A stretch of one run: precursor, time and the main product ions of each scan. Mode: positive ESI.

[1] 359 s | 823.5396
# m/z  height
271.0985  110
356.3358  109
415.2912  128
429.2079  164
430.2083  88
431.2445  402
433.2804  232
435.2557  107
436.2520  166
437.2028  333
437.2678  316
438.1952  101
447.2387  240
449.2555  686
450.2588  234
465.2515  271
467.2358  151
467.2721  284
480.2666  110
591.3696  86
601.3965  90
605.2891  97
627.4025  179
648.3049  120
707.8005  166
757.5104  88
821.5165  93
823.5350  1000

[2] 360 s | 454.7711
# m/z  height
83.0844  44
99.0457  48
115.9539  42
149.1402  51
157.0941  46
163.1167  48
164.1497  51
203.1785  44
221.1540  58
229.1928  70
252.8974  38
263.2057  46
275.2003  47
340.2820  43
357.2791  402
358.2825  139
396.2260  40
413.0317  37
413.2096  37
415.2827  1000
416.2841  266
417.2856  75
431.2476  193
432.2589  41
433.2876  231
434.2824  45
447.2453  74
449.2607  101

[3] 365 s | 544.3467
# m/z  height
86.0979  145
97.0896  53
104.1064  615
107.0853  41
146.9805  61
164.9263  54
167.0928  38
184.0723  229
185.0751  39
188.9991  49
210.0242  58
216.0745  40
250.9515  71
261.1888  41
313.2737  44
337.2731  138
349.1685  44
354.3156  38
363.1334  44
415.2628  58
422.2300  38
423.0948  48
439.2174  76
483.2480  1000
484.2530  335
495.0252  38
499.2194  45
542.3214  75

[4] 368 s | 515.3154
# m/z  height
86.0939  60
99.0828  68
104.1044  143
126.9494  66
146.9816  913
149.1287  94
184.0720  835
185.9304  70
207.9974  65
242.9605  85
267.0346  68
275.2767  61
277.2588  90
299.8374  80
308.0797  66
313.2763  1000
314.2768  66
337.2809  124
341.3032  124
386.2791  61
404.9684  65
409.7655  88
453.2582  77
453.6634  75
455.7755  71
459.2478  641
460.2511  141
468.2793  65

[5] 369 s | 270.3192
# m/z  height
97.9934  155
102.1276  76
143.8822  41
148.0166  64
186.1144  103
186.2200  326
186.8332  91
207.0466  76
228.1292  85
241.0981  43
249.0776  70
254.2337  66
270.3180  1000

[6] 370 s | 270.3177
# m/z  height
80.9495  58
123.1171  61
125.0005  49
133.0629  46
167.0165  35
172.9947  51
178.9364  71
180.9128  74
186.2221  260
187.8859  66
188.8795  58
191.1393  54
195.0670  68
205.1282  68
226.1555  51
230.0411  74
255.2495  58
261.1871  81
267.0506  66
268.0945  49
270.3144  1000

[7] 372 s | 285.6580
# m/z  height
82.9450  260
130.9971  185
137.0928  195
139.0067  390
149.0148  170
149.0336  235
158.0365  225
162.9432  195
164.9315  210
177.1645  200
180.9559  340
184.0744  1000
192.9590  680
198.2040  185
198.9720  235
202.1115  175
215.8902  220
217.1275  175
219.0108  355
224.1147  320
237.1387  170
240.0996  180
252.1217  480
262.1547  180
268.1693  195
271.1088  205
274.0142  190
284.1031  195

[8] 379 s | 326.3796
# m/z  height
104.9696  70
125.1335  52
131.0048  88
150.9599  35
181.0802  55
186.2190  411
202.8627  62
210.8913  73
222.8634  49
223.1276  40
239.1833  59
240.8201  44
243.8835  40
251.0828  49
254.1997  37
255.2038  32
263.8906  45
276.8746  74
310.3052  47
326.3805  1000

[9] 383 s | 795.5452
# m/z  height
81.0710  81
180.0565  81
184.0719  107
257.1136  83
285.1115  104
298.9637  153
333.0670  62
355.2654  74
360.7623  83
412.1626  118
435.9066  69
463.2079  74
485.2711  111
494.2260  93
495.1642  88
496.2591  109
500.8594  97
515.4043  137
518.3266  65
523.7598  62
535.1414  93
604.1754  67
646.9986  134
727.8032  65
757.3405  81
761.5167  76
777.0419  65
795.5474  1000

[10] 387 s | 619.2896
# m/z  height
227.9905  37
247.9294  53
267.9408  43
269.9367  74
289.9417  110
290.9256  49
291.9398  48
329.9651  44
331.9518  62
334.9413  41
351.9699  50
354.9408  67
371.9737  44
393.9683  211
394.9775  52
395.9636  46
413.9726  160
415.9763  188
455.9865  286
457.9896  91
475.9968  230
477.9885  344
479.0024  45
494.0110  43
496.0048  44
540.0065  1000
541.0034  75
558.0183  328

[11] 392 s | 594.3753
# m/z  height
81.0682  94
111.1177  112
123.0365  101
156.1107  96
166.1632  92
173.1185  89
186.1571  92
191.1065  101
228.0553  110
230.1496  87
233.1159  87
259.0927  94
278.1144  121
299.2494  89
327.0910  94
331.0204  96
334.1361  103
336.9946  121
353.1562  87
354.3060  92
381.1228  114
445.1751  114
453.3523  1000
454.3633  334
455.3363  101
459.0003  124
591.4097  410
592.4088  471

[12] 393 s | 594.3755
# m/z  height
95.0845  109
109.1005  469
110.1048  161
116.9658  115
151.1448  135
155.1078  445
160.9924  102
180.1380  148
205.0510  112
248.9500  112
252.2100  102
275.1560  107
283.2664  122
295.1136  104
313.2735  109
321.1424  115
351.1862  104
352.1500  125
355.1193  102
394.9944  133
453.3634  1000
454.3676  352
455.3677  224
511.1092  122
513.7373  138
573.4022  130
591.4056  458
592.4027  289

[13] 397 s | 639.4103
# m/z  height
82.9489  57
98.0325  52
139.0736  55
163.0013  41
195.1380  46
206.0530  44
211.9704  51
237.1087  54
242.8860  70
252.8874  59
259.2418  48
285.0680  52
296.2048  52
301.1312  43
325.0354  57
332.0388  48
334.8107  57
349.0228  50
388.2307  47
389.1998  57
446.7181  54
454.4771  61
502.5155  48
511.2716  44
525.2500  48
582.4130  44
596.2881  48
639.4084  1000

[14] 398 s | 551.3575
# m/z  height
109.0969  89
114.1310  80
115.0590  72
156.0739  76
159.9758  109
171.0242  80
184.0722  191
184.8890  58
185.1388  70
201.0424  58
229.1031  58
243.9789  70
244.8421  72
268.0149  91
270.9615  99
310.2881  78
345.1653  64
370.8824  78
392.8505  64
413.1761  54
425.2127  117
437.2702  165
479.1707  54
491.2501  70
496.2526  64
498.2437  64
543.9388  74
551.3525  1000

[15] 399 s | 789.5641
# m/z  height
104.1097  54
125.0006  36
140.0698  54
142.9354  38
162.9104  50
165.9248  45
184.0735  1000
185.0770  50
213.1259  45
242.8423  42
250.1782  43
264.9008  37
324.8060  44
332.9700  41
360.1440  54
382.1599  42
415.3355  64
438.9467  38
473.2922  61
477.0967  38
505.3153  38
512.2776  44
522.0875  49
607.1901  42
648.4120  53
685.9555  37
689.4519  48
789.5706  432

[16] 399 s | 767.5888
# m/z  height
85.0637  38
109.0990  39
135.1189  66
158.9599  34
164.0080  37
166.0602  48
175.1520  50
184.0729  38
189.1629  39
219.1089  35
233.1628  47
294.9476  57
296.9792  34
301.2159  34
312.1572  36
321.2542  76
339.2668  110
341.2871  36
345.1347  39
357.2791  1000
358.2794  413
359.2868  51
362.2107  38
485.1155  45
510.5951  37
532.4007  40
537.6647  40
713.5443  84

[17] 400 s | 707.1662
# m/z  height
119.9560  62
128.9522  70
158.9865  77
184.0750  427
206.8918  63
223.0603  72
226.9532  69
231.1143  62
247.1300  74
270.9973  69
293.0041  65
293.1394  102
301.9326  72
355.0869  74
357.1983  83
371.2424  65
437.1926  81
439.8399  63
476.2375  79
483.8557  65
558.1099  74
567.1537  63
587.0696  86
625.0089  65
665.2266  86
703.6503  88
705.4908  77
707.1700  1000

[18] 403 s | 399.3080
# m/z  height
80.9460  52
110.1033  82
113.0931  74
116.9687  50
117.9598  50
128.9468  83
132.9918  59
167.1437  55
171.0308  73
190.1235  59
201.0159  61
203.1049  61
206.9690  79
209.1687  59
215.9957  56
260.1689  50
260.8981  53
276.0703  50
288.9358  68
294.2818  79
298.2709  256
300.2361  56
309.9093  53
311.2949  73
343.2285  109
350.2963  53
397.2196  70
399.3076  1000

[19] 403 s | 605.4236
# m/z  height
80.9461  88
81.0718  116
83.0863  111
84.0461  149
90.9736  101
109.1032  162
128.9538  136
159.1228  106
169.1987  126
184.8732  96
198.1476  116
200.9544  184
213.1036  109
225.0371  121
297.2394  106
322.1941  179
336.9279  134
381.1570  124
383.8086  93
401.3145  88
425.8164  91
442.7722  136
467.3710  174
467.3947  184
532.1374  96
560.3406  114
602.5651  99
605.4210  1000

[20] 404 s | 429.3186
# m/z  height
90.9756  47
109.0959  41
110.0699  48
133.0632  50
158.9636  38
167.0583  63
184.8913  29
187.0845  40
190.0077  49
215.8909  36
223.1227  63
226.9499  45
233.1110  39
243.2056  47
244.8409  38
251.0303  43
256.0531  38
293.1683  49
311.2898  42
326.1971  36
336.1728  55
343.2235  61
345.2347  44
353.2521  39
382.2449  50
412.1247  40
429.3204  1000

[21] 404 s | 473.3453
# m/z  height
104.1063  57
138.0589  59
142.9393  56
147.1179  76
175.0189  78
183.1322  63
206.9174  53
212.2365  65
213.0528  57
246.9536  78
251.0495  376
253.0556  56
258.2086  62
277.1062  76
284.8200  62
299.1141  53
302.1790  76
307.1103  457
308.1231  110
349.2963  57
363.1702  563
364.1716  125
394.2560  57
454.3315  62
470.2138  65
471.3165  53
471.3978  79
473.3445  1000

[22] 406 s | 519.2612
# m/z  height
80.9466  74
82.9440  50
157.0125  44
184.0748  63
201.1654  58
251.1461  41
264.2675  84
265.2784  47
266.2725  74
282.2865  130
297.2372  44
312.8330  47
344.1026  50
348.8291  50
361.2621  48
361.7585  50
363.1693  250
364.1761  64
401.2877  55
457.2733  66
461.2565  40
501.4158  43
505.3702  52
516.3557  43
517.3184  60
517.3737  173
517.4399  42
519.2626  1000

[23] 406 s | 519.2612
# m/z  height
104.1033  76
128.9562  108
184.0736  245
184.8898  116
184.9427  74
216.9117  64
221.1273  62
252.2688  118
264.2668  205
272.9758  55
278.0317  67
280.2810  86
291.0772  55
302.9172  101
315.1741  62
360.1808  57
363.1664  71
383.2507  97
408.2782  77
437.1163  61
461.1912  59
478.3295  59
499.3479  61
501.3152  61
503.3642  64
516.4258  66
517.4137  89
519.2629  1000

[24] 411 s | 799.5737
# m/z  height
117.0954  56
159.1185  33
184.0739  563
185.0780  68
213.1676  45
245.1510  39
246.1537  73
261.1879  35
263.1213  33
266.9987  32
320.2451  43
337.2629  30
355.2657  1000
356.2672  377
373.2683  129
377.2574  35
390.8630  53
517.0065  33
601.3428  39
621.3732  31
664.0364  35
709.5338  35
711.5241  45
727.5302  52
745.5271  41
763.5501  48
795.5378  61
796.5449  44

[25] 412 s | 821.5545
# m/z  height
83.0602  37
125.0008  44
140.0309  63
141.1619  39
183.9149  37
184.0737  938
185.0757  124
226.0571  43
226.9500  40
242.8540  45
296.9005  39
297.7723  41
348.9885  35
355.2623  60
413.2597  47
431.2728  61
433.0801  44
438.2674  34
461.3863  34
488.9908  49
509.2621  35
519.2892  34
642.5966  62
764.5362  41
800.6570  47
817.6721  36
818.5460  39
821.5518  1000

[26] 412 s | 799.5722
# m/z  height
81.0683  42
145.1023  38
184.0752  1000
185.0780  40
207.1350  38
226.9576  35
239.9394  45
247.1731  71
320.2516  34
355.1008  38
355.2621  928
356.2668  396
362.0308  37
374.2840  48
378.9113  63
435.2002  43
472.0731  45
488.7954  48
500.1472  38
519.2719  53
589.2677  62
592.8032  42
636.1133  59
700.9624  40
711.5370  35
727.5272  55
763.5288  44
797.5024  48

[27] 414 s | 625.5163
# m/z  height
270.2040  20
289.9424  22
331.9553  23
393.9723  56
413.9754  32
415.9742  25
475.9958  58
477.9848  69
540.0054  163
541.0076  41
558.0135  66
622.0289  1000
623.0311  254
623.2270  38

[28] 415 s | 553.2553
# m/z  height
99.0242  33
104.1049  35
155.0077  31
158.9636  41
164.9204  31
198.9757  31
211.1094  30
227.2205  34
235.1277  35
264.2670  36
272.1619  33
287.0085  33
288.2047  35
295.1183  35
310.2619  35
313.1562  31
313.2633  31
342.0429  35
353.2734  45
426.2619  40
443.1375  35
491.2464  31
510.9095  48
521.5720  45
550.6282  167
551.3688  33
551.6378  144
553.2542  1000

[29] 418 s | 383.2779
# m/z  height
81.0699  212
86.0949  192
95.0867  79
142.9712  59
159.0330  95
169.0535  74
175.1454  86
184.9813  47
187.0383  99
188.0742  74
208.0762  81
218.2007  83
221.9272  47
224.8579  120
237.1104  83
245.0660  79
269.1266  129
271.1991  124
284.2466  79
286.2357  95
289.0890  88
316.9787  86
336.1533  99
336.2873  81
338.3407  95
347.7927  70
383.2739  1000

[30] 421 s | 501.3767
# m/z  height
83.0586  60
90.9743  129
93.0685  40
123.0414  39
126.0687  35
140.0655  41
158.9668  73
159.9669  34
170.0621  39
184.8841  36
185.0400  39
190.9662  33
226.8534  34
226.9506  62
227.9522  40
247.0541  38
253.8775  37
275.2385  33
308.8757  33
320.8624  35
418.3344  43
429.0273  34
456.3409  37
457.2633  45
484.3291  40
498.2181  33
499.3638  83
501.3737  1000

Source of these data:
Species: Parabacteroides
Instrument: maXis
Preparation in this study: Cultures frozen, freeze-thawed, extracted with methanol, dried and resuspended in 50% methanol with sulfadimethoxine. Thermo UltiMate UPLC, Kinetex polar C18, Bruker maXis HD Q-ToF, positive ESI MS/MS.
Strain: Parabacteroides sp. D13
Time: 72 h anaerobic incubation
Medium: fecal culture medium with bile salts
Method: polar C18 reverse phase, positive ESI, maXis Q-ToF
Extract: methanol
Material: bacterial culture
Dataset: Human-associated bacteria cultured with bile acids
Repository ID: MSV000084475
